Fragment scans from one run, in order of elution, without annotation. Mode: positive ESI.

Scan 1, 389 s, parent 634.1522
m/z & 相対強度 \\
634.1522 & 100 \\
357.0583 & 27 \\
356.0581 & 21 \\
301.0432 & 17 \\
358.0562 & 16 \\
224.0392 & 14 \\
225.0366 & 14 \\
223.0397 & 13 \\
355.0594 & 11 \\
299.0445 & 10 \\

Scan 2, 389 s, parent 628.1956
m/z & 相対強度 \\
355.0573 & 100 \\
223.0384 & 59 \\
299.0448 & 58 \\
284.9915 & 37 \\
356.0583 & 34 \\
359.0162 & 29 \\
225.0187 & 24 \\
357.0557 & 20 \\
371.0900 & 20 \\
300.0451 & 15 \\

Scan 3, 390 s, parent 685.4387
m/z & 相対強度 \\
685.4380 & 100 \\
353.2712 & 2 \\
609.3980 & 1 \\
496.2693 & 1 \\
683.4655 & 1 \\
497.2695 & 1 \\
553.3391 & 1 \\
455.2865 & 1 \\
683.5150 & 1 \\
682.4582 & 1 \\

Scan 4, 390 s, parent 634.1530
m/z & 相対強度 \\
634.1526 & 100 \\
357.0547 & 33 \\
358.0563 & 30 \\
301.0435 & 17 \\
356.0571 & 16 \\
225.0367 & 16 \\
223.0384 & 16 \\
286.9876 & 14 \\
300.0461 & 13 \\
359.0543 & 11 \\

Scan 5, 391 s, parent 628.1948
m/z & 相対強度 \\
355.0571 & 100 \\
299.0443 & 60 \\
223.0384 & 56 \\
284.9913 & 39 \\
356.0572 & 33 \\
359.0164 & 29 \\
225.0181 & 24 \\
371.0898 & 23 \\
357.0548 & 20 \\
300.0454 & 15 \\

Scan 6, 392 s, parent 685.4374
m/z & 相対強度 \\
685.4380 & 100 \\
353.2716 & 3 \\
354.2769 & 1 \\
609.3994 & 1 \\
665.4634 & 1 \\
553.3335 & 1 \\
496.2592 & 1 \\
497.2677 & 1 \\

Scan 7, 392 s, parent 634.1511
m/z & 相対強度 \\
634.1517 & 100 \\
357.0562 & 26 \\
358.0563 & 24 \\
301.0435 & 19 \\
356.0592 & 15 \\
223.0376 & 15 \\
225.0342 & 14 \\
302.0437 & 12 \\
299.0454 & 11 \\
224.0393 & 11 \\

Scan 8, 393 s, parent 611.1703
m/z & 相対強度 \\
355.0576 & 100 \\
284.9908 & 46 \\
356.0569 & 27 \\
223.0383 & 27 \\
299.0464 & 25 \\
359.0147 & 25 \\
371.0907 & 22 \\
357.0572 & 19 \\
225.0177 & 18 \\
300.0467 & 13 \\

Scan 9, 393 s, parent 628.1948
m/z & 相対強度 \\
355.0569 & 100 \\
299.0442 & 64 \\
223.0383 & 61 \\
284.9909 & 43 \\
356.0575 & 34 \\
359.0156 & 29 \\
225.0181 & 27 \\
371.0895 & 23 \\
357.0552 & 20 \\
300.0448 & 18 \\

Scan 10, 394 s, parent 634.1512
m/z & 相対強度 \\
634.1506 & 100 \\
357.0550 & 41 \\
358.0554 & 29 \\
356.0576 & 22 \\
301.0419 & 20 \\
225.0345 & 18 \\
300.0440 & 17 \\
223.0378 & 17 \\
359.0522 & 15 \\
355.0573 & 15 \\

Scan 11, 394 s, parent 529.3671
m/z & 相対強度 \\
287.0900 & 100 \\
455.2940 & 60 \\
527.3878 & 34 \\
288.0953 & 18 \\
456.3008 & 17 \\
283.2457 & 15 \\
187.9999 & 12 \\
243.0638 & 9 \\
229.0517 & 8 \\
243.0240 & 8 \\

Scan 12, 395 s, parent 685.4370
m/z & 相対強度 \\
685.4368 & 100 \\
353.2708 & 8 \\
354.2723 & 2 \\
609.3977 & 1 \\
553.3336 & 1 \\
497.2689 & 1 \\
355.2723 & 1 \\
496.2637 & 1 \\
665.4543 & 1 \\

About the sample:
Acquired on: impact HD
Sample: run type: blank
Data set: Human Gut Bacteria Pilot Biotransformation
Tags: Anaerobic bacteria, human gut microbiome
MassIVE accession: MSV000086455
